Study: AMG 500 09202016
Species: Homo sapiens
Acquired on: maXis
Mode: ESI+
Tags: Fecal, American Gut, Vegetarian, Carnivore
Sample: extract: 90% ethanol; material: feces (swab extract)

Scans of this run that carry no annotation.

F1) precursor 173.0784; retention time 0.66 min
| m/z | rel. int. |
|---|---|
| 84.9589 | 17 |
| 85.9447 | 6 |
| 115.9518 | 5 |
| 128.0707 | 6 |
| 131.0007 | 6 |
| 148.9755 | 6 |
| 149.9583 | 5 |
| 150.0128 | 7 |
| 154.0908 | 5 |
| 173.0768 | 100 |

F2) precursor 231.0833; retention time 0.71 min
| m/z | rel. int. |
|---|---|
| 116.0759 | 5 |
| 130.0916 | 5 |
| 134.9696 | 5 |
| 146.9662 | 5 |
| 147.1109 | 4 |
| 166.9409 | 5 |
| 169.9763 | 4 |
| 189.0771 | 5 |
| 213.1770 | 5 |
| 231.0826 | 100 |

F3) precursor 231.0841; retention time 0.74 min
| m/z | rel. int. |
|---|---|
| 85.0650 | 8 |
| 86.0974 | 7 |
| 123.0597 | 8 |
| 125.9909 | 6 |
| 159.0171 | 6 |
| 183.0520 | 7 |
| 184.1164 | 12 |
| 207.0065 | 6 |
| 213.9183 | 6 |
| 231.0848 | 100 |

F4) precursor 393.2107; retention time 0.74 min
| m/z | rel. int. |
|---|---|
| 80.0555 | 8 |
| 89.0590 | 5 |
| 144.0786 | 5 |
| 150.0278 | 4 |
| 173.0049 | 4 |
| 309.1551 | 5 |
| 347.1854 | 11 |
| 349.1734 | 5 |
| 391.2210 | 4 |
| 393.2063 | 100 |

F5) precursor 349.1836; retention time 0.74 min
| m/z | rel. int. |
|---|---|
| 150.0899 | 8 |
| 191.1471 | 6 |
| 201.9280 | 6 |
| 245.1131 | 8 |
| 266.9859 | 6 |
| 271.1196 | 8 |
| 279.1330 | 7 |
| 280.9889 | 6 |
| 347.1580 | 8 |
| 349.1858 | 100 |

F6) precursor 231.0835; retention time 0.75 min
| m/z | rel. int. |
|---|---|
| 74.9572 | 11 |
| 86.0961 | 13 |
| 88.9512 | 7 |
| 101.1081 | 7 |
| 116.0695 | 8 |
| 179.0197 | 8 |
| 184.1048 | 7 |
| 190.8849 | 10 |
| 225.9779 | 9 |
| 231.0842 | 100 |

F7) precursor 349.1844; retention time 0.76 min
| m/z | rel. int. |
|---|---|
| 80.0550 | 15 |
| 191.0971 | 7 |
| 193.1761 | 12 |
| 203.1171 | 6 |
| 216.0849 | 8 |
| 217.0858 | 7 |
| 229.1137 | 7 |
| 347.1431 | 6 |
| 347.1769 | 12 |
| 349.1840 | 100 |

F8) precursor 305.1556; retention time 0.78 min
| m/z | rel. int. |
|---|---|
| 111.0521 | 9 |
| 118.0779 | 8 |
| 124.0766 | 11 |
| 184.9421 | 7 |
| 208.8783 | 9 |
| 216.9859 | 7 |
| 232.1047 | 7 |
| 263.9038 | 9 |
| 295.1006 | 8 |
| 305.1566 | 100 |

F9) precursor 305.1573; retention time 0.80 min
| m/z | rel. int. |
|---|---|
| 151.1134 | 11 |
| 157.1363 | 9 |
| 227.2003 | 10 |
| 238.9889 | 8 |
| 251.1736 | 9 |
| 259.9797 | 9 |
| 261.9727 | 11 |
| 263.9022 | 10 |
| 303.1429 | 12 |
| 305.1545 | 100 |

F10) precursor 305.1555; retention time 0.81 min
| m/z | rel. int. |
|---|---|
| 148.0482 | 11 |
| 161.0636 | 11 |
| 174.0363 | 9 |
| 180.8909 | 12 |
| 207.0548 | 9 |
| 245.8917 | 9 |
| 253.0482 | 9 |
| 287.1894 | 8 |
| 303.1282 | 9 |
| 305.1562 | 100 |

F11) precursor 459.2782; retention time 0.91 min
| m/z | rel. int. |
|---|---|
| 86.0982 | 15 |
| 87.0455 | 16 |
| 89.0601 | 100 |
| 133.0842 | 33 |
| 177.0011 | 13 |
| 186.9915 | 14 |
| 286.0089 | 13 |
| 287.1869 | 14 |
| 298.9186 | 15 |
| 459.2723 | 17 |

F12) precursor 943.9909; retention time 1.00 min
| m/z | rel. int. |
|---|---|
| 172.1249 | 11 |
| 288.9451 | 9 |
| 428.4106 | 11 |
| 430.3475 | 11 |
| 444.3272 | 13 |
| 491.9373 | 8 |
| 550.5669 | 9 |
| 849.1414 | 12 |
| 927.3127 | 9 |
| 943.9829 | 100 |

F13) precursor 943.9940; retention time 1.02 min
| m/z | rel. int. |
|---|---|
| 81.0336 | 8 |
| 321.9309 | 10 |
| 323.0497 | 7 |
| 454.3250 | 9 |
| 636.2083 | 9 |
| 640.6740 | 7 |
| 734.3412 | 11 |
| 778.7823 | 8 |
| 882.7993 | 9 |
| 943.9932 | 100 |

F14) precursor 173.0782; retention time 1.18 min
| m/z | rel. int. |
|---|---|
| 84.9618 | 46 |
| 87.0430 | 15 |
| 90.8954 | 15 |
| 99.0069 | 14 |
| 114.0955 | 19 |
| 131.9274 | 12 |
| 143.9973 | 28 |
| 150.0129 | 39 |
| 152.1044 | 14 |
| 173.0791 | 100 |

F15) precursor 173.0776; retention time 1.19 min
| m/z | rel. int. |
|---|---|
| 84.9608 | 11 |
| 94.0714 | 11 |
| 102.9695 | 16 |
| 139.0743 | 14 |
| 142.9640 | 12 |
| 146.0778 | 13 |
| 146.9920 | 11 |
| 149.9378 | 19 |
| 150.0116 | 14 |
| 173.0753 | 100 |

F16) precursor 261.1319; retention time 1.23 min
| m/z | rel. int. |
|---|---|
| 86.0965 | 11 |
| 108.0829 | 8 |
| 130.0478 | 5 |
| 132.0997 | 5 |
| 152.9276 | 5 |
| 209.0444 | 5 |
| 233.1326 | 5 |
| 243.0920 | 8 |
| 243.1490 | 5 |
| 261.1301 | 100 |

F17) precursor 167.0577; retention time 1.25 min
| m/z | rel. int. |
|---|---|
| 84.9600 | 100 |
| 102.9678 | 4 |
| 120.9810 | 9 |
| 124.0785 | 12 |
| 131.0715 | 15 |
| 132.0711 | 9 |
| 140.9488 | 9 |
| 143.9976 | 24 |
| 144.9838 | 8 |

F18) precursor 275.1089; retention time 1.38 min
| m/z | rel. int. |
|---|---|
| 99.9855 | 13 |
| 137.0946 | 17 |
| 195.9834 | 14 |
| 227.9570 | 11 |
| 229.9455 | 17 |
| 232.9858 | 12 |
| 237.0988 | 14 |
| 252.9550 | 12 |
| 273.1674 | 20 |
| 275.1107 | 100 |

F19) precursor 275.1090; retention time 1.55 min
| m/z | rel. int. |
|---|---|
| 115.0428 | 11 |
| 129.1030 | 7 |
| 143.8619 | 8 |
| 148.9344 | 13 |
| 168.0695 | 8 |
| 183.0182 | 10 |
| 185.0538 | 11 |
| 211.9559 | 10 |
| 251.1837 | 8 |
| 275.1093 | 100 |

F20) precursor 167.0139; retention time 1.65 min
| m/z | rel. int. |
|---|---|
| 84.9597 | 100 |
| 95.0529 | 15 |
| 102.9713 | 12 |
| 134.0103 | 12 |
| 141.0279 | 12 |
| 149.0424 | 56 |
| 149.1333 | 10 |
| 149.1558 | 16 |
| 150.0508 | 9 |
| 151.0248 | 20 |

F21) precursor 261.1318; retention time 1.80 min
| m/z | rel. int. |
|---|---|
| 86.0962 | 11 |
| 144.9814 | 9 |
| 188.0705 | 16 |
| 197.0148 | 9 |
| 203.0005 | 7 |
| 215.0223 | 8 |
| 218.9862 | 7 |
| 219.0686 | 7 |
| 242.1113 | 7 |
| 261.1304 | 100 |

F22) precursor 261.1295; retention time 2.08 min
| m/z | rel. int. |
|---|---|
| 161.0560 | 9 |
| 173.9753 | 5 |
| 194.9586 | 6 |
| 198.9269 | 7 |
| 210.0357 | 6 |
| 233.0659 | 10 |
| 236.9819 | 7 |
| 236.9986 | 12 |
| 261.1288 | 100 |

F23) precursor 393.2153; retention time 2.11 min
| m/z | rel. int. |
|---|---|
| 99.0990 | 55 |
| 115.9909 | 49 |
| 227.2006 | 52 |
| 230.1383 | 81 |
| 307.1129 | 53 |
| 329.1824 | 55 |
| 347.1900 | 100 |
| 355.1838 | 69 |
| 365.1948 | 64 |
| 370.2187 | 51 |

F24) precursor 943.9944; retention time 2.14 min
| m/z | rel. int. |
|---|---|
| 199.1181 | 8 |
| 319.0128 | 8 |
| 338.7613 | 10 |
| 382.8234 | 9 |
| 404.4878 | 9 |
| 701.4139 | 9 |
| 821.1910 | 12 |
| 846.5878 | 8 |
| 935.9423 | 7 |
| 943.9842 | 100 |

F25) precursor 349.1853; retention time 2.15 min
| m/z | rel. int. |
|---|---|
| 183.1751 | 6 |
| 219.9602 | 7 |
| 228.2104 | 9 |
| 250.9961 | 6 |
| 255.8721 | 7 |
| 288.8848 | 6 |
| 305.8701 | 6 |
| 322.1738 | 6 |
| 347.1266 | 17 |
| 349.1848 | 100 |

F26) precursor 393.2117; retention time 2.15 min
| m/z | rel. int. |
|---|---|
| 230.1387 | 28 |
| 234.1177 | 14 |
| 309.1771 | 12 |
| 311.1797 | 12 |
| 329.1830 | 16 |
| 347.1906 | 17 |
| 355.1794 | 35 |
| 373.1950 | 17 |
| 391.2171 | 18 |
| 393.2108 | 100 |

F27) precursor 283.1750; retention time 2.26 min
| m/z | rel. int. |
|---|---|
| 89.0606 | 93 |
| 133.0865 | 100 |
| 134.0913 | 7 |
| 135.1161 | 7 |
| 152.1297 | 6 |
| 177.1114 | 30 |
| 215.0084 | 9 |
| 238.0883 | 6 |
| 239.1504 | 11 |
| 283.1729 | 66 |

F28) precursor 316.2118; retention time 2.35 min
| m/z | rel. int. |
|---|---|
| 102.0925 | 100 |
| 123.1174 | 31 |
| 124.1191 | 8 |
| 127.1257 | 6 |
| 128.1062 | 7 |
| 238.0329 | 7 |
| 253.1330 | 6 |
| 286.1422 | 6 |
| 288.1665 | 6 |
| 316.2144 | 95 |

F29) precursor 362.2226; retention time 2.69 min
| m/z | rel. int. |
|---|---|
| 80.0545 | 16 |
| 89.0607 | 100 |
| 90.0631 | 10 |
| 102.0679 | 17 |
| 124.0796 | 10 |
| 133.0854 | 65 |
| 146.0956 | 14 |
| 155.1018 | 10 |
| 168.1051 | 5 |
| 177.1102 | 21 |

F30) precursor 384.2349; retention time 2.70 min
| m/z | rel. int. |
|---|---|
| 80.0555 | 15 |
| 87.0454 | 6 |
| 89.0605 | 100 |
| 102.0676 | 22 |
| 124.0816 | 28 |
| 131.0694 | 6 |
| 133.0867 | 58 |
| 146.0944 | 10 |
| 155.1006 | 6 |
| 177.1132 | 22 |

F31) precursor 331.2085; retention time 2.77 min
| m/z | rel. int. |
|---|---|
| 89.0589 | 2 |
| 133.0880 | 4 |
| 199.1086 | 2 |
| 227.1970 | 2 |
| 290.1062 | 2 |
| 294.2168 | 2 |
| 295.0951 | 5 |
| 329.1509 | 2 |
| 329.1949 | 13 |
| 331.2096 | 100 |

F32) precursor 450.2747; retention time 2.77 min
| m/z | rel. int. |
|---|---|
| 80.0546 | 11 |
| 87.0451 | 24 |
| 89.0604 | 100 |
| 102.0680 | 15 |
| 124.0832 | 20 |
| 133.0856 | 98 |
| 155.0984 | 21 |
| 177.1135 | 20 |
| 193.0488 | 18 |
| 433.3338 | 18 |

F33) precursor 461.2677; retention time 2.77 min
| m/z | rel. int. |
|---|---|
| 87.0439 | 17 |
| 89.0604 | 100 |
| 124.0802 | 13 |
| 133.0867 | 88 |
| 144.0772 | 19 |
| 155.0994 | 13 |
| 166.0896 | 24 |
| 177.1122 | 40 |
| 221.1438 | 28 |
| 283.1749 | 12 |

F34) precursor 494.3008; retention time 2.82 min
| m/z | rel. int. |
|---|---|
| 80.0568 | 19 |
| 89.0604 | 100 |
| 102.0686 | 30 |
| 124.0807 | 19 |
| 133.0849 | 85 |
| 146.0933 | 15 |
| 155.0996 | 17 |
| 166.0915 | 22 |
| 177.1108 | 47 |
| 193.0477 | 40 |

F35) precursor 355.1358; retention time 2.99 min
| m/z | rel. int. |
|---|---|
| 137.0940 | 15 |
| 147.9962 | 16 |
| 160.0863 | 16 |
| 188.0722 | 16 |
| 238.1255 | 15 |
| 255.1740 | 15 |
| 279.1448 | 17 |
| 295.1235 | 27 |
| 353.1613 | 97 |
| 355.1370 | 100 |

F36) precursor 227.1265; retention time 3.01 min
| m/z | rel. int. |
|---|---|
| 79.0541 | 10 |
| 91.0604 | 12 |
| 113.9674 | 8 |
| 121.0983 | 8 |
| 135.0808 | 13 |
| 161.9444 | 9 |
| 167.1064 | 8 |
| 174.9835 | 9 |
| 179.9536 | 9 |
| 227.1237 | 100 |

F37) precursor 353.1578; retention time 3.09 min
| m/z | rel. int. |
|---|---|
| 159.1150 | 15 |
| 171.0085 | 21 |
| 204.1171 | 15 |
| 233.1176 | 15 |
| 293.1376 | 74 |
| 307.1078 | 14 |
| 321.6937 | 21 |
| 351.1664 | 15 |
| 351.2165 | 76 |
| 353.1605 | 100 |

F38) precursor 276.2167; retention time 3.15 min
| m/z | rel. int. |
|---|---|
| 81.0732 | 10 |
| 86.0935 | 8 |
| 87.0450 | 100 |
| 140.1465 | 11 |
| 149.0297 | 11 |
| 150.0927 | 19 |
| 158.0954 | 8 |
| 169.0945 | 10 |
| 249.2199 | 9 |
| 276.2179 | 31 |

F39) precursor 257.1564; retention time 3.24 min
| m/z | rel. int. |
|---|---|
| 95.0144 | 15 |
| 96.9935 | 17 |
| 103.0189 | 15 |
| 118.9490 | 20 |
| 119.0196 | 31 |
| 159.1120 | 18 |
| 163.0761 | 19 |
| 171.0851 | 21 |
| 189.0928 | 100 |
| 230.2483 | 15 |

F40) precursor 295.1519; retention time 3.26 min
| m/z | rel. int. |
|---|---|
| 93.0714 | 18 |
| 95.0848 | 19 |
| 119.0837 | 26 |
| 186.0554 | 17 |
| 235.1294 | 25 |
| 257.1920 | 18 |
| 276.2227 | 17 |
| 287.1183 | 15 |
| 293.2160 | 18 |
| 295.1495 | 100 |

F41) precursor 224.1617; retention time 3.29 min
| m/z | rel. int. |
|---|---|
| 83.0877 | 54 |
| 105.0678 | 51 |
| 121.0995 | 45 |
| 136.8502 | 40 |
| 144.0955 | 43 |
| 192.0050 | 42 |
| 196.9741 | 44 |
| 202.0496 | 45 |
| 207.0416 | 41 |
| 224.1602 | 100 |

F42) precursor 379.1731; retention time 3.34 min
| m/z | rel. int. |
|---|---|
| 81.0714 | 15 |
| 121.1003 | 35 |
| 177.1281 | 35 |
| 237.1493 | 15 |
| 254.1730 | 17 |
| 259.1353 | 19 |
| 319.1495 | 44 |
| 320.1577 | 12 |
| 321.1666 | 12 |
| 379.1701 | 100 |

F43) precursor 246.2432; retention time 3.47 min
| m/z | rel. int. |
|---|---|
| 106.0761 | 10 |
| 124.0880 | 12 |
| 147.1048 | 10 |
| 184.2028 | 33 |
| 185.2084 | 20 |
| 186.1311 | 9 |
| 199.0625 | 9 |
| 228.2328 | 14 |
| 242.1348 | 10 |
| 246.2411 | 100 |

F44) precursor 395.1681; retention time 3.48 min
| m/z | rel. int. |
|---|---|
| 120.0791 | 19 |
| 123.0831 | 12 |
| 192.1144 | 15 |
| 267.1718 | 15 |
| 335.1438 | 50 |
| 336.1588 | 17 |
| 355.1313 | 13 |
| 393.2110 | 14 |
| 393.2982 | 31 |
| 395.1685 | 100 |

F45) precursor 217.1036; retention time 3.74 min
| m/z | rel. int. |
|---|---|
| 125.9652 | 6 |
| 129.0747 | 10 |
| 173.0730 | 13 |
| 201.2039 | 10 |
| 217.1031 | 100 |

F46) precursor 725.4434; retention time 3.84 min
| m/z | rel. int. |
|---|---|
| 411.2520 | 23 |
| 412.2531 | 6 |
| 413.2675 | 100 |
| 414.2690 | 21 |
| 415.2741 | 3 |
| 723.3240 | 3 |

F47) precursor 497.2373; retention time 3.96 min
| m/z | rel. int. |
|---|---|
| 133.1023 | 6 |
| 175.1469 | 5 |
| 202.2163 | 5 |
| 230.2138 | 8 |
| 375.2117 | 5 |
| 435.2368 | 13 |
| 436.2354 | 5 |
| 437.2136 | 18 |
| 495.2561 | 78 |
| 497.2346 | 100 |

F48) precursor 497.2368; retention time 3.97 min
| m/z | rel. int. |
|---|---|
| 119.0844 | 5 |
| 175.1489 | 7 |
| 230.2119 | 8 |
| 375.2151 | 4 |
| 377.1911 | 5 |
| 435.2334 | 13 |
| 437.2147 | 25 |
| 438.2057 | 4 |
| 495.2562 | 93 |
| 497.2362 | 100 |

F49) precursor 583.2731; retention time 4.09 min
| m/z | rel. int. |
|---|---|
| 117.0713 | 5 |
| 147.1176 | 5 |
| 159.1151 | 4 |
| 201.1623 | 5 |
| 401.2286 | 5 |
| 463.2261 | 4 |
| 521.2758 | 5 |
| 523.2561 | 15 |
| 581.2933 | 67 |
| 583.2748 | 100 |

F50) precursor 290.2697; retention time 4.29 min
| m/z | rel. int. |
|---|---|
| 116.0658 | 11 |
| 118.0890 | 11 |
| 159.1010 | 11 |
| 189.1258 | 8 |
| 242.2497 | 82 |
| 243.2465 | 7 |
| 252.2435 | 10 |
| 273.2656 | 8 |
| 288.2891 | 36 |
| 290.2666 | 100 |

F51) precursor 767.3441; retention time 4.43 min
| m/z | rel. int. |
|---|---|
| 147.1174 | 12 |
| 157.0979 | 10 |
| 407.2194 | 13 |
| 439.2368 | 10 |
| 467.2431 | 25 |
| 527.2601 | 12 |
| 587.2874 | 18 |
| 588.2874 | 11 |
| 647.3091 | 15 |
| 767.3482 | 100 |

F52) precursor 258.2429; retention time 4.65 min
| m/z | rel. int. |
|---|---|
| 212.2363 | 2 |
| 230.2474 | 32 |
| 231.2679 | 1 |
| 240.2305 | 12 |
| 258.2427 | 100 |

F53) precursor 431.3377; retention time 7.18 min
| m/z | rel. int. |
|---|---|
| 81.0706 | 7 |
| 85.1039 | 4 |
| 120.0810 | 26 |
| 133.0997 | 6 |
| 150.0979 | 4 |
| 165.0919 | 18 |
| 166.0887 | 26 |
| 189.1672 | 4 |
| 311.2946 | 100 |
| 312.2946 | 10 |

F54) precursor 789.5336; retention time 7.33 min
| m/z | rel. int. |
|---|---|
| 149.0229 | 2 |
| 175.1342 | 3 |
| 193.0472 | 6 |
| 311.2937 | 21 |
| 312.2988 | 10 |
| 671.4485 | 2 |
| 785.5413 | 3 |
| 786.5374 | 3 |
| 786.6033 | 3 |
| 789.5346 | 100 |

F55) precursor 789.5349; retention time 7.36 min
| m/z | rel. int. |
|---|---|
| 87.0415 | 2 |
| 101.0592 | 3 |
| 193.0479 | 3 |
| 311.2943 | 29 |
| 312.2981 | 7 |
| 313.2974 | 2 |
| 551.4035 | 2 |
| 785.5775 | 3 |
| 786.5912 | 4 |
| 789.5353 | 100 |

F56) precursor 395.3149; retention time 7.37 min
| m/z | rel. int. |
|---|---|
| 119.0875 | 4 |
| 135.1160 | 4 |
| 147.0862 | 5 |
| 149.1323 | 3 |
| 199.1702 | 3 |
| 204.1825 | 3 |
| 215.1419 | 3 |
| 321.2295 | 3 |
| 393.3193 | 14 |
| 395.3121 | 100 |

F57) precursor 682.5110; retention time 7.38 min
| m/z | rel. int. |
|---|---|
| 133.0884 | 3 |
| 311.2951 | 100 |
| 312.2982 | 17 |
| 682.5093 | 19 |

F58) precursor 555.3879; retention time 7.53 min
| m/z | rel. int. |
|---|---|
| 85.0994 | 1 |
| 89.0625 | 1 |
| 135.1228 | 1 |
| 311.3003 | 1 |
| 312.2973 | 1 |
| 313.3024 | 1 |
| 555.3864 | 100 |

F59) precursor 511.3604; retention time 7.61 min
| m/z | rel. int. |
|---|---|
| 89.0326 | 1 |
| 133.0873 | 2 |
| 142.0253 | 2 |
| 312.3001 | 1 |
| 313.3006 | 1 |
| 339.2885 | 1 |
| 422.9680 | 1 |
| 491.4198 | 1 |
| 511.3611 | 100 |

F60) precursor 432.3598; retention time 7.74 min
| m/z | rel. int. |
|---|---|
| 98.9847 | 100 |
| 135.0816 | 5 |
| 151.0762 | 15 |
| 152.0824 | 12 |
| 164.0825 | 30 |
| 176.0819 | 5 |
| 189.0918 | 12 |
| 191.1074 | 81 |
| 414.3531 | 9 |
| 432.3610 | 20 |

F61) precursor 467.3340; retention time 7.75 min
| m/z | rel. int. |
|---|---|
| 89.0604 | 5 |
| 97.1004 | 5 |
| 98.9846 | 7 |
| 121.1018 | 7 |
| 227.2029 | 4 |
| 239.1804 | 4 |
| 421.2137 | 5 |
| 464.3714 | 4 |
| 465.2907 | 6 |
| 467.3347 | 100 |

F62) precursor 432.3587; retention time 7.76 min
| m/z | rel. int. |
|---|---|
| 95.0863 | 7 |
| 98.9848 | 100 |
| 116.9944 | 9 |
| 151.0736 | 7 |
| 152.0829 | 13 |
| 164.0833 | 12 |
| 189.0904 | 7 |
| 191.1066 | 38 |
| 311.2967 | 7 |
| 432.3544 | 18 |

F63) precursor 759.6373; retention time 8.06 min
| m/z | rel. int. |
|---|---|
| 255.2308 | 12 |
| 283.2635 | 100 |
| 284.2672 | 21 |
| 311.2923 | 16 |
| 312.2990 | 5 |
| 756.5301 | 3 |
| 757.5463 | 9 |

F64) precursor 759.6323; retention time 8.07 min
| m/z | rel. int. |
|---|---|
| 255.2317 | 13 |
| 283.2638 | 100 |
| 284.2649 | 16 |
| 311.2957 | 16 |
| 312.2955 | 4 |
| 756.5434 | 3 |
| 756.6119 | 3 |
| 757.5467 | 12 |

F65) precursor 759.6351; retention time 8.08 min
| m/z | rel. int. |
|---|---|
| 255.2310 | 15 |
| 283.2631 | 100 |
| 284.2670 | 21 |
| 311.2946 | 14 |
| 757.5439 | 9 |

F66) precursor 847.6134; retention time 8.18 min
| m/z | rel. int. |
|---|---|
| 98.9856 | 5 |
| 117.0890 | 6 |
| 311.2936 | 7 |
| 367.3546 | 5 |
| 368.3600 | 8 |
| 409.3487 | 6 |
| 411.3624 | 7 |
| 807.9980 | 10 |
| 843.6584 | 4 |
| 847.6113 | 100 |

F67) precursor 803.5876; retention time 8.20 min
| m/z | rel. int. |
|---|---|
| 133.0887 | 1 |
| 283.2652 | 5 |
| 309.2761 | 3 |
| 367.3582 | 4 |
| 368.3591 | 4 |
| 371.3406 | 3 |
| 463.2491 | 2 |
| 799.6279 | 2 |
| 801.6319 | 1 |
| 803.5868 | 100 |

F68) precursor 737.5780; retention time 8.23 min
| m/z | rel. int. |
|---|---|
| 89.0599 | 6 |
| 133.0848 | 5 |
| 283.2606 | 6 |
| 311.2961 | 6 |
| 367.3571 | 100 |
| 368.3608 | 18 |

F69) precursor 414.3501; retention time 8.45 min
| m/z | rel. int. |
|---|---|
| 83.0864 | 6 |
| 97.1003 | 6 |
| 122.0713 | 6 |
| 135.0795 | 7 |
| 149.0970 | 11 |
| 151.0766 | 100 |
| 191.1038 | 7 |
| 357.2946 | 6 |
| 412.3698 | 13 |
| 414.3502 | 63 |

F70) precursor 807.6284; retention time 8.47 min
| m/z | rel. int. |
|---|---|
| 199.1687 | 41 |
| 283.2623 | 33 |
| 309.2819 | 52 |
| 310.2868 | 6 |
| 311.2967 | 10 |
| 323.2970 | 12 |
| 324.2961 | 9 |
| 447.2109 | 7 |
| 804.6981 | 6 |
| 807.6340 | 100 |

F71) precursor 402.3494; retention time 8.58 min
| m/z | rel. int. |
|---|---|
| 81.0729 | 6 |
| 136.0514 | 13 |
| 137.0594 | 52 |
| 138.0665 | 16 |
| 150.0664 | 8 |
| 177.0918 | 38 |
| 178.0965 | 6 |
| 191.1095 | 6 |
| 400.3744 | 8 |
| 402.3490 | 100 |

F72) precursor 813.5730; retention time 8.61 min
| m/z | rel. int. |
|---|---|
| 309.2771 | 31 |
| 311.2937 | 26 |
| 433.2029 | 16 |
| 433.2383 | 17 |
| 447.2186 | 16 |
| 461.2330 | 24 |
| 534.2614 | 26 |
| 535.2664 | 100 |
| 536.2762 | 40 |
| 813.5671 | 69 |

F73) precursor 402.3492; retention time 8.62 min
| m/z | rel. int. |
|---|---|
| 108.0558 | 2 |
| 136.0518 | 7 |
| 137.0597 | 25 |
| 138.0678 | 10 |
| 150.0669 | 4 |
| 163.0754 | 3 |
| 177.0902 | 18 |
| 191.1088 | 3 |
| 400.3646 | 4 |
| 402.3491 | 100 |

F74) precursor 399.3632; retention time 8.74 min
| m/z | rel. int. |
|---|---|
| 95.0863 | 9 |
| 97.1024 | 26 |
| 101.0933 | 15 |
| 142.0791 | 9 |
| 143.0805 | 13 |
| 165.0639 | 9 |
| 314.0573 | 9 |
| 397.3506 | 36 |
| 397.4280 | 14 |
| 399.3663 | 100 |

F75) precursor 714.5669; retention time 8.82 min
| m/z | rel. int. |
|---|---|
| 211.1475 | 7 |
| 215.1792 | 7 |
| 255.2323 | 15 |
| 283.2631 | 100 |
| 284.2657 | 16 |
| 311.2950 | 21 |
| 312.3013 | 5 |
| 339.2672 | 12 |
| 414.3000 | 89 |
| 415.3015 | 19 |

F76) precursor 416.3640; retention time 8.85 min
| m/z | rel. int. |
|---|---|
| 123.0808 | 6 |
| 135.0803 | 4 |
| 150.0666 | 12 |
| 151.0750 | 100 |
| 152.0806 | 10 |
| 163.0732 | 4 |
| 177.0904 | 6 |
| 191.1055 | 11 |
| 205.1218 | 4 |
| 416.3647 | 70 |

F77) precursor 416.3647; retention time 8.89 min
| m/z | rel. int. |
|---|---|
| 123.0812 | 6 |
| 135.0794 | 3 |
| 150.0671 | 8 |
| 151.0753 | 62 |
| 152.0805 | 9 |
| 164.0816 | 2 |
| 177.0898 | 5 |
| 191.1063 | 12 |
| 205.1223 | 4 |
| 416.3649 | 100 |

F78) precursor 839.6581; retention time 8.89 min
| m/z | rel. int. |
|---|---|
| 199.1717 | 7 |
| 227.2014 | 22 |
| 228.2043 | 6 |
| 255.2303 | 30 |
| 256.2336 | 5 |
| 283.2651 | 27 |
| 284.2663 | 9 |
| 311.2923 | 7 |
| 312.3036 | 5 |
| 839.6596 | 100 |

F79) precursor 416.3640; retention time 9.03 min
| m/z | rel. int. |
|---|---|
| 83.0850 | 10 |
| 121.0606 | 8 |
| 150.0677 | 10 |
| 151.0745 | 100 |
| 152.0769 | 12 |
| 188.1206 | 7 |
| 191.1094 | 13 |
| 413.4131 | 7 |
| 414.3824 | 36 |
| 416.3669 | 63 |

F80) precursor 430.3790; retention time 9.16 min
| m/z | rel. int. |
|---|---|
| 121.0656 | 5 |
| 137.0958 | 8 |
| 163.1110 | 7 |
| 164.0824 | 14 |
| 165.0905 | 88 |
| 166.0950 | 5 |
| 177.0917 | 5 |
| 191.1045 | 5 |
| 205.1222 | 9 |
| 430.3793 | 100 |

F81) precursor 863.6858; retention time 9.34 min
| m/z | rel. int. |
|---|---|
| 227.2001 | 12 |
| 255.2310 | 81 |
| 256.2360 | 11 |
| 283.2625 | 65 |
| 284.2649 | 14 |
| 311.2934 | 100 |
| 312.2976 | 28 |

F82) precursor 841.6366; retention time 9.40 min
| m/z | rel. int. |
|---|---|
| 179.1178 | 1 |
| 255.2354 | 5 |
| 256.2398 | 1 |
| 283.2601 | 5 |
| 284.2675 | 4 |
| 285.2708 | 1 |
| 311.2923 | 1 |
| 837.6949 | 1 |
| 838.6999 | 1 |
| 841.6367 | 100 |

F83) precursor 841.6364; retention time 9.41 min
| m/z | rel. int. |
|---|---|
| 255.2342 | 2 |
| 256.2357 | 3 |
| 283.2644 | 3 |
| 284.2633 | 2 |
| 285.2671 | 1 |
| 311.2861 | 1 |
| 585.3945 | 1 |
| 837.6870 | 2 |
| 838.6710 | 1 |
| 841.6392 | 100 |

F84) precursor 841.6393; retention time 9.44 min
| m/z | rel. int. |
|---|---|
| 227.1980 | 2 |
| 233.1754 | 1 |
| 255.2338 | 3 |
| 256.2340 | 1 |
| 283.2651 | 2 |
| 311.2941 | 2 |
| 837.7078 | 2 |
| 838.6959 | 1 |
| 839.6818 | 1 |
| 841.6377 | 100 |

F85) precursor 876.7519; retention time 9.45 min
| m/z | rel. int. |
|---|---|
| 283.2662 | 29 |
| 284.2686 | 7 |
| 311.2946 | 100 |
| 312.2985 | 22 |
| 534.2549 | 5 |
| 594.2792 | 8 |
| 595.2819 | 4 |
| 872.5727 | 6 |
| 873.5782 | 6 |
| 876.7556 | 20 |

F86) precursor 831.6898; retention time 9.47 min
| m/z | rel. int. |
|---|---|
| 283.2633 | 97 |
| 284.2673 | 19 |
| 311.2937 | 100 |
| 312.2983 | 22 |
| 313.3026 | 3 |

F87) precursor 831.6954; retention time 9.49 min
| m/z | rel. int. |
|---|---|
| 283.2626 | 100 |
| 284.2673 | 15 |
| 311.2944 | 73 |
| 312.2983 | 16 |
| 313.2980 | 4 |

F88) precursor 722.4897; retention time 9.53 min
| m/z | rel. int. |
|---|---|
| 327.0758 | 56 |
| 383.1403 | 25 |
| 439.2030 | 66 |
| 495.2665 | 100 |
| 496.2685 | 35 |
| 552.3359 | 26 |
| 607.3984 | 27 |
| 608.3913 | 20 |
| 663.4528 | 84 |
| 664.4539 | 34 |

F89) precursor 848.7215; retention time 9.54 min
| m/z | rel. int. |
|---|---|
| 117.0933 | 3 |
| 283.2634 | 100 |
| 284.2685 | 29 |
| 311.2935 | 99 |
| 312.2959 | 21 |
| 569.3998 | 8 |
| 597.4513 | 4 |
| 807.9958 | 8 |
| 844.6091 | 4 |
| 848.7208 | 38 |

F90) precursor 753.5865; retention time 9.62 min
| m/z | rel. int. |
|---|---|
| 119.0878 | 2 |
| 121.0641 | 2 |
| 133.1035 | 2 |
| 173.1360 | 2 |
| 319.2424 | 1 |
| 676.5458 | 1 |
| 694.5945 | 4 |
| 695.5855 | 2 |
| 736.5838 | 2 |
| 753.5880 | 100 |

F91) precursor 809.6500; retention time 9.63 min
| m/z | rel. int. |
|---|---|
| 97.1055 | 1 |
| 133.1035 | 1 |
| 242.1670 | 1 |
| 311.2950 | 3 |
| 367.2618 | 1 |
| 511.3816 | 1 |
| 526.3855 | 1 |
| 536.2747 | 1 |
| 807.6475 | 1 |
| 809.6494 | 100 |

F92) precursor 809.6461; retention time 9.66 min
| m/z | rel. int. |
|---|---|
| 81.0702 | 1 |
| 283.2630 | 1 |
| 284.2630 | 1 |
| 311.2915 | 1 |
| 525.3747 | 1 |
| 553.4125 | 1 |
| 805.6938 | 1 |
| 806.6371 | 1 |
| 807.5469 | 1 |
| 809.6469 | 100 |

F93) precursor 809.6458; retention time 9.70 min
| m/z | rel. int. |
|---|---|
| 283.2603 | 2 |
| 311.2958 | 1 |
| 312.2957 | 1 |
| 809.6478 | 100 |

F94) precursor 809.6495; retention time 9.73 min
| m/z | rel. int. |
|---|---|
| 283.2630 | 1 |
| 284.2664 | 1 |
| 311.2924 | 1 |
| 805.7098 | 1 |
| 809.6483 | 100 |

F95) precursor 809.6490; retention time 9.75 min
| m/z | rel. int. |
|---|---|
| 273.1475 | 1 |
| 283.2625 | 1 |
| 284.2614 | 1 |
| 312.2987 | 1 |
| 533.2557 | 1 |
| 806.7404 | 1 |
| 809.6514 | 100 |

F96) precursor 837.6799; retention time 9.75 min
| m/z | rel. int. |
|---|---|
| 199.1708 | 2 |
| 311.3002 | 2 |
| 406.2713 | 1 |
| 551.5110 | 1 |
| 623.5479 | 2 |
| 798.0917 | 2 |
| 830.7617 | 1 |
| 833.7610 | 3 |
| 835.6664 | 2 |
| 837.6795 | 100 |

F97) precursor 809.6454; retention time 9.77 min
| m/z | rel. int. |
|---|---|
| 283.2675 | 1 |
| 311.2896 | 2 |
| 526.3777 | 1 |
| 564.5916 | 1 |
| 746.5660 | 1 |
| 756.6426 | 1 |
| 794.0476 | 1 |
| 805.6708 | 1 |
| 807.7131 | 1 |
| 809.6456 | 100 |

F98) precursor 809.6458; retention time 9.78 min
| m/z | rel. int. |
|---|---|
| 283.2694 | 2 |
| 311.2913 | 2 |
| 514.3554 | 1 |
| 762.9426 | 1 |
| 772.1477 | 1 |
| 805.6819 | 1 |
| 806.7123 | 2 |
| 807.5435 | 1 |
| 807.6365 | 1 |
| 809.6461 | 100 |

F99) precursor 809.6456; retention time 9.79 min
| m/z | rel. int. |
|---|---|
| 204.0864 | 1 |
| 241.2192 | 2 |
| 243.1108 | 1 |
| 311.2903 | 2 |
| 312.2911 | 1 |
| 611.2786 | 1 |
| 797.6685 | 1 |
| 805.5825 | 1 |
| 806.5038 | 1 |
| 809.6481 | 100 |

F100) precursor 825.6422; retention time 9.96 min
| m/z | rel. int. |
|---|---|
| 256.2363 | 1 |
| 283.2608 | 4 |
| 284.2633 | 2 |
| 311.2961 | 3 |
| 569.3878 | 1 |
| 821.6855 | 4 |
| 822.6932 | 4 |
| 823.5434 | 1 |
| 823.6765 | 3 |
| 825.6436 | 100 |

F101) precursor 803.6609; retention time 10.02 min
| m/z | rel. int. |
|---|---|
| 255.2318 | 12 |
| 283.2627 | 100 |
| 284.2663 | 19 |
| 311.2947 | 16 |

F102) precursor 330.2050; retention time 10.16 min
| m/z | rel. int. |
|---|---|
| 83.0610 | 9 |
| 124.0875 | 53 |
| 125.1050 | 9 |
| 165.1095 | 17 |
| 166.1125 | 21 |
| 207.1256 | 100 |
| 208.1358 | 11 |
| 227.1968 | 8 |
| 235.8905 | 9 |
| 325.8792 | 10 |

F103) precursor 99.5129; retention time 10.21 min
| m/z | rel. int. |
|---|---|
| 78.9982 | 10 |
| 88.0047 | 12 |
| 88.0975 | 20 |
| 97.0098 | 100 |

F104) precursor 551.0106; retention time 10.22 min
| m/z | rel. int. |
|---|---|
| 95.0109 | 41 |
| 115.9637 | 73 |
| 117.9619 | 33 |
| 246.9238 | 36 |
| 247.9332 | 100 |
| 471.9888 | 57 |
| 480.9898 | 31 |
| 527.9963 | 84 |
| 528.9946 | 47 |
| 536.9943 | 47 |

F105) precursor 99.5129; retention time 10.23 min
| m/z | rel. int. |
|---|---|
| 79.0015 | 5 |
| 88.0064 | 17 |
| 92.9482 | 3 |
| 97.0100 | 100 |
| 98.0043 | 5 |

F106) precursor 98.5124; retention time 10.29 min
| m/z | rel. int. |
|---|---|
| 86.0086 | 7 |
| 87.0049 | 100 |
| 88.0039 | 18 |
| 90.9479 | 4 |
| 95.0123 | 15 |
| 96.0103 | 66 |
| 97.0110 | 56 |

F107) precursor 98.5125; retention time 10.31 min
| m/z | rel. int. |
|---|---|
| 77.9986 | 8 |
| 86.0084 | 18 |
| 87.0048 | 100 |
| 88.0037 | 8 |
| 88.0303 | 5 |
| 90.9479 | 6 |
| 92.9462 | 5 |
| 95.0122 | 16 |
| 96.0094 | 69 |
| 97.0091 | 32 |

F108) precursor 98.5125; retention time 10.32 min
| m/z | rel. int. |
|---|---|
| 77.9990 | 7 |
| 86.0098 | 15 |
| 87.0048 | 99 |
| 87.9997 | 4 |
| 90.9502 | 16 |
| 95.0113 | 27 |
| 95.0318 | 7 |
| 96.0096 | 100 |
| 96.9043 | 6 |
| 97.0119 | 16 |

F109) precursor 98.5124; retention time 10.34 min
| m/z | rel. int. |
|---|---|
| 77.9994 | 8 |
| 84.9490 | 4 |
| 86.0071 | 9 |
| 87.0047 | 81 |
| 88.0045 | 4 |
| 90.9477 | 7 |
| 95.0118 | 9 |
| 95.0287 | 5 |
| 96.0101 | 100 |
| 97.0098 | 4 |

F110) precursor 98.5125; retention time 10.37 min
| m/z | rel. int. |
|---|---|
| 74.9512 | 5 |
| 77.0038 | 5 |
| 78.0010 | 5 |
| 86.0059 | 14 |
| 87.0053 | 82 |
| 88.0081 | 4 |
| 95.0122 | 22 |
| 96.0100 | 100 |

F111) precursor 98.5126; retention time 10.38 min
| m/z | rel. int. |
|---|---|
| 83.0002 | 4 |
| 86.0059 | 5 |
| 87.0046 | 77 |
| 88.0255 | 3 |
| 88.9545 | 4 |
| 95.0130 | 5 |
| 95.0325 | 6 |
| 96.0094 | 100 |

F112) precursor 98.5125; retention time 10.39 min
| m/z | rel. int. |
|---|---|
| 74.9504 | 4 |
| 77.9991 | 3 |
| 83.0009 | 7 |
| 86.0074 | 12 |
| 87.0053 | 100 |
| 88.9536 | 6 |
| 95.0122 | 14 |
| 96.0100 | 79 |

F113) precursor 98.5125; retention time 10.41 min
| m/z | rel. int. |
|---|---|
| 77.0005 | 4 |
| 78.0001 | 7 |
| 86.0062 | 21 |
| 87.0045 | 59 |
| 90.9491 | 4 |
| 95.0114 | 23 |
| 96.0104 | 100 |
| 96.1176 | 3 |

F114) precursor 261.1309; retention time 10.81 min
| m/z | rel. int. |
|---|---|
| 157.9636 | 10 |
| 169.0706 | 10 |
| 192.0163 | 12 |
| 208.8838 | 15 |
| 214.9314 | 19 |
| 233.9476 | 17 |
| 237.0073 | 14 |
| 237.9172 | 11 |
| 259.1066 | 12 |
| 261.1285 | 100 |

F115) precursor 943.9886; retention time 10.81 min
| m/z | rel. int. |
|---|---|
| 116.9764 | 77 |
| 414.1173 | 66 |
| 441.1463 | 80 |
| 526.0791 | 94 |
| 588.0891 | 74 |
| 642.1589 | 100 |
| 702.9111 | 69 |
| 740.5346 | 97 |
| 877.2846 | 91 |
| 894.8041 | 71 |

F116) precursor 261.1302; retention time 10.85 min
| m/z | rel. int. |
|---|---|
| 127.8860 | 15 |
| 133.9670 | 5 |
| 217.9240 | 10 |
| 226.8923 | 9 |
| 254.8885 | 10 |
| 255.9251 | 6 |
| 261.1282 | 100 |

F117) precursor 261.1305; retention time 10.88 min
| m/z | rel. int. |
|---|---|
| 95.0896 | 21 |
| 128.9617 | 17 |
| 158.0097 | 14 |
| 208.8778 | 14 |
| 221.9725 | 17 |
| 232.8979 | 16 |
| 236.9037 | 15 |
| 237.9071 | 21 |
| 244.0512 | 16 |
| 261.1274 | 100 |

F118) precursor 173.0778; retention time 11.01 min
| m/z | rel. int. |
|---|---|
| 89.0388 | 15 |
| 89.9422 | 16 |
| 90.9021 | 25 |
| 102.9703 | 20 |
| 117.9430 | 17 |
| 131.9350 | 14 |
| 140.9509 | 25 |
| 148.9778 | 14 |
| 150.0140 | 64 |
| 173.0776 | 100 |
